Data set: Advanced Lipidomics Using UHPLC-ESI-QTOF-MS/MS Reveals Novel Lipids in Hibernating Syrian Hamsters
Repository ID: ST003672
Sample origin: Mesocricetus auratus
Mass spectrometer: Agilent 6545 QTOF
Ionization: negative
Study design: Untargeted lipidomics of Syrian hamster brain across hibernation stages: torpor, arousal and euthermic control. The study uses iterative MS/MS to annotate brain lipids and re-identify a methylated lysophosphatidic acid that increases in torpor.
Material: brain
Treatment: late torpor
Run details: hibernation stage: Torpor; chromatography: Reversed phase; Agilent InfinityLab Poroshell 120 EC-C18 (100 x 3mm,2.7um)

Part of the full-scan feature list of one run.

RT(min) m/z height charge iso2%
5.01 793.514 9.9e2 - -
5.01 726.470 9.5e2 - -
5.02 657.505 7.8e3 1 14
5.02 594.509 6.2e3 - -
5.02 641.510 6.0e3 1 12
5.02 680.525 5.4e3 1 15
5.02 708.503 2.4e3 1 -
5.02 1156.020 2.1e3 2 -
5.02 578.514 1.8e3 - -
5.02 766.474 1.7e3 - -
5.02 732.518 1.2e3 1 -
5.02 1167.011 1.2e3 2 -
5.02 579.517 1.1e3 - -
5.03 468.282 8.1e3 - -
5.03 664.530 4.2e3 1 -
5.03 904.617 4.0e3 1 22
5.03 630.486 3.9e3 1 33
5.03 614.490 2.2e3 1 47
5.03 692.508 1.8e3 1 -
5.03 679.528 1.2e3 - -
5.04 619.468 2.0e3 1 -
5.05 595.513 2.6e3 - -
5.05 752.494 1.2e3 - -
5.06 806.552 1.3e3 - -
5.07 519.347 2.8e3 - -
5.07 641.570 2.3e3 1 -
5.07 431.335 1.9e3 1 63
5.07 918.596 1.4e3 - -
5.07 447.294 1.3e3 - -
5.07 396.316 1.1e3 - -
5.08 669.603 2.5e3 1 -
5.09 758.533 2.3e3 - -
5.09 607.420 2.1e3 1 -
5.09 769.499 1.2e3 - -
5.10 822.547 1.6e3 1 -
5.11 513.354 1.0e3 1 -
5.11 753.503 1.1e3 - -
5.13 828.620 1.4e3 - -
5.14 662.515 2.2e3 - -
5.14 561.415 9.6e2 - -
5.15 636.520 7.7e3 1 -
5.15 639.494 3.7e3 1 -
5.15 576.499 1.7e3 1 -
5.15 612.475 1.5e3 1 -
5.15 690.493 1.5e3 1 -
5.15 537.378 1.1e3 - -
5.16 998.591 2.2e3 1 29
5.16 858.584 1.0e3 1 -
5.17 932.583 5.6e3 1 18
5.17 1014.586 3.5e3 1 18
5.17 1096.589 1.6e3 1 -
5.17 1080.593 1.2e3 1 -
5.17 957.466 1.0e3 1 -
5.18 916.588 4.8e3 1 -
5.18 519.282 2.4e3 - -
5.18 876.592 1.5e3 - -
5.18 771.482 1.2e3 - -
5.18 875.463 1.1e3 - -
5.19 461.362 1.7e3 1 -
5.19 393.317 1.1e3 - -
5.20 522.277 1.2e3 - -
5.21 902.602 2.2e3 1 26
5.21 922.628 1.1e3 1 -
5.22 513.335 7.5e3 1 34
5.25 748.513 1.5e3 - -
5.25 1064.535 9.6e2 2 -
5.26 425.363 4.4e3 - -
5.26 732.518 1.5e3 - -
5.26 749.519 1.6e3 1 -
5.27 521.274 3.5e3 - -
5.27 833.573 3.4e3 - -
5.27 774.527 1.7e3 - -
5.27 996.575 1.1e3 1 -
5.28 517.298 1.8e3 - -
5.28 167.975 9.7e2 - -
5.29 860.599 2.3e3 1 -
5.31 804.538 1.2e3 1 -
5.31 915.577 1.1e3 - -
5.31 102.965 1.2e3 - -
5.32 917.538 1.2e3 1 -
5.33 485.362 1.7e3 1 -
5.33 338.306 1.4e3 - -
5.34 832.570 7.1e3 - -
5.34 914.573 1.8e3 - -
5.34 775.526 1.0e3 - -
5.35 949.475 1.7e3 2 -
5.36 938.484 3.5e3 2 -
5.36 397.367 1.1e3 - -
5.37 758.533 3.1e3 1 -
5.38 794.512 1.2e3 - -
5.38 840.537 1.0e3 - -
5.38 287.993 1.0e3 - -
5.39 419.302 1.1e3 - -
5.40 1000.986 1.2e3 2 -
5.40 127.076 1.1e3 - -
5.41 999.482 3.5e3 2 -
5.41 571.414 2.3e3 1 -
5.41 171.065 2.0e3 - -
5.41 1040.483 1.9e3 2 -
5.41 1542.850 1.7e3 1 33
5.41 754.509 1.7e3 - -
5.41 634.410 1.2e3 1 -
5.41 1062.466 1.2e3 2 -
5.41 126.058 1.0e3 - -
5.42 470.278 5.2e3 1 -
5.44 703.490 1.9e3 1 -
5.44 158.974 1.6e3 - -
5.45 636.520 1.8e3 1 -
5.45 747.516 1.1e3 - -
5.45 901.543 9.5e2 1 -
5.46 597.430 2.3e3 - -
5.46 660.425 1.3e3 1 -
5.46 639.494 1.1e3 1 -
5.46 482.298 1.3e3 - -
5.46 185.081 1.3e3 - -
5.47 426.366 1.4e3 1 -
5.47 731.519 1.3e3 - -
5.47 101.060 1.1e3 - -
5.48 969.471 2.4e3 2 -
5.48 742.538 2.1e3 1 -
5.49 1000.485 2.0e3 - -
5.49 1051.473 2.0e3 2 -
5.49 1021.463 1.1e3 2 -
5.49 309.172 1.1e3 - -
5.50 958.481 7.0e3 2 -
5.50 1010.473 2.7e3 2 -
5.50 904.618 1.1e3 1 -
5.51 729.506 1.4e3 - -
5.51 902.603 1.2e3 1 -
5.51 806.987 9.6e2 - -
5.51 497.339 2.7e3 1 40
5.51 756.518 1.2e3 1 -
5.52 376.285 2.1e3 1 -
5.52 899.527 1.1e3 1 -
5.55 820.525 3.6e3 1 60
5.55 459.368 2.4e3 1 -
5.56 832.569 3.5e3 1 -
5.61 485.383 2.1e3 - -
5.61 878.611 1.4e3 - -
5.64 734.913 3.1e3 2 -
5.64 517.298 1.4e3 - -
5.65 775.914 1.4e3 2 -
5.66 751.535 1.0e3 - -
5.67 733.523 1.0e3 1 -
5.68 442.389 1.4e3 1 -
5.69 798.528 2.4e3 1 19
5.71 145.050 1.1e3 - -
5.72 468.406 2.2e3 - -
5.72 782.533 1.5e3 1 -
5.73 1098.047 2.9e3 2 -
5.74 1109.038 2.1e3 2 -
5.74 477.358 1.3e3 1 -
5.75 1150.040 9.7e2 2 -
5.75 862.616 2.2e3 1 -
5.75 743.540 1.1e3 1 -
5.77 517.400 1.1e3 1 -
5.78 439.378 2.9e3 - -
5.78 742.538 2.2e3 - -
5.79 499.378 2.7e3 1 -
5.80 382.332 1.0e3 - -
5.81 1129.034 2.1e3 2 -
5.82 1077.042 4.9e3 2 -
5.82 1088.033 3.8e3 2 -
5.82 881.517 3.1e3 1 19
5.83 807.503 1.3e3 1 -
5.83 919.646 1.1e3 1 -
5.83 440.382 1.1e3 - -
5.85 892.626 1.1e3 1 57
5.86 638.536 3.0e3 1 -
5.86 408.347 1.5e3 - -
5.86 641.509 1.3e3 1 -
5.87 110.007 1.1e3 - -
5.88 856.651 4.7e3 1 21
5.88 780.527 2.4e3 1 -
5.89 733.547 1.7e3 1 -
5.90 473.385 3.5e3 1 -
5.91 479.372 1.1e3 - -
5.92 411.383 1.1e3 - -
5.92 228.938 1.1e3 - -
5.92 798.528 1.1e3 - -
5.93 167.975 1.1e3 - -
5.96 833.518 1.2e3 1 -
5.99 417.333 4.0e3 1 -
5.99 939.520 1.8e3 1 26
6.00 1021.523 9.9e2 1 -
6.00 793.504 1.7e3 1 19
6.00 904.619 1.5e3 1 -
6.02 792.528 1.2e3 - -
6.03 566.478 2.2e3 1 -
6.03 790.503 1.2e3 1 -
6.05 719.486 1.8e3 1 -
6.07 878.612 2.7e3 - -
6.07 170.832 1.3e3 - -
6.08 834.585 4.3e3 1 15
6.08 862.616 2.2e3 1 21
6.09 916.591 1.6e3 1 20
6.10 879.616 1.5e3 - -
6.11 804.519 1.8e3 1 -
6.12 449.339 1.7e3 1 -
6.12 806.541 1.5e3 1 28
